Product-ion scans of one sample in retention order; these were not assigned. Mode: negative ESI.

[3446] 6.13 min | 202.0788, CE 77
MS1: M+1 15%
- 57.0236 : 57
- 59.0138 : 999
- 61.9883 : 515
- 66.0549 : 64
- 89.9687 : 57
- 91.0598 : 59
- 106.9704 : 55
- 121.0886 : 79

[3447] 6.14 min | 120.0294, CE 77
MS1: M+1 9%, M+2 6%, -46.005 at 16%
- 41.9325 : 31
- 56.9449 : 32
- 57.0257 : 64
- 58.0291 : 55
- 59.9977 : 33
- 61.9884 : 102
- 75.0362 : 920
- 76.0396 : 999
- 87.9846 : 34
- 120.0297 : 94

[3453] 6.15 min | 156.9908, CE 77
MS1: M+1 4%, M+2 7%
- 59.0138 : 999

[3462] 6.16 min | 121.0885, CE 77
- 44.0648 : 6
- 76.0396 : 24
- 121.0886 : 999

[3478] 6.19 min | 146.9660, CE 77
- 45.9935 : 33
- 61.9884 : 999

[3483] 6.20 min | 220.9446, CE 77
- 56.9958 : 77
- 59.0138 : 999
- 59.9852 : 100
- 61.9883 : 20
- 72.9699 : 27
- 73.0295 : 24
- 99.0063 : 79
- 178.9842 : 45

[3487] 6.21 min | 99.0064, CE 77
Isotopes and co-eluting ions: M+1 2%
- 59.0138 : 999
- 71.0140 : 21
- 99.0090 : 41

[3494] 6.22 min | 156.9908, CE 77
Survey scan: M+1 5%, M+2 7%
- 59.0138 : 999
- 112.9225 : 24

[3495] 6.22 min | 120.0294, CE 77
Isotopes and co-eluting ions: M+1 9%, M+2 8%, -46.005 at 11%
- 47.0135 : 22
- 57.0257 : 62
- 58.0290 : 70
- 61.9885 : 103
- 75.0362 : 926
- 76.0396 : 999
- 76.9701 : 27
- 79.9574 : 39
- 120.0293 : 121

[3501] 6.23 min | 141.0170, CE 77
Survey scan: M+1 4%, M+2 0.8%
- 59.0138 : 999

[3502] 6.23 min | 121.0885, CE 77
- 61.0206 : 9
- 61.9883 : 6
- 76.0396 : 34
- 107.0489 : 6
- 121.0885 : 999

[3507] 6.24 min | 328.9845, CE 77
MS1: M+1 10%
- 59.0138 : 999
- 141.0170 : 902
- 164.9784 : 65
- 246.9811 : 353

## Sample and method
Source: Mus musculus
Mass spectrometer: Thermo orbitrap exploris 240
Study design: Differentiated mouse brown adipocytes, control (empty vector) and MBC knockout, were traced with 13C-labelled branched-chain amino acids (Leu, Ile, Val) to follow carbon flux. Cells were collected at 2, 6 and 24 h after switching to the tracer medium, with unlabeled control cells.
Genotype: control (empty vector)
Material: differentiated brown adipocytes
Time: 6 h
Treatment: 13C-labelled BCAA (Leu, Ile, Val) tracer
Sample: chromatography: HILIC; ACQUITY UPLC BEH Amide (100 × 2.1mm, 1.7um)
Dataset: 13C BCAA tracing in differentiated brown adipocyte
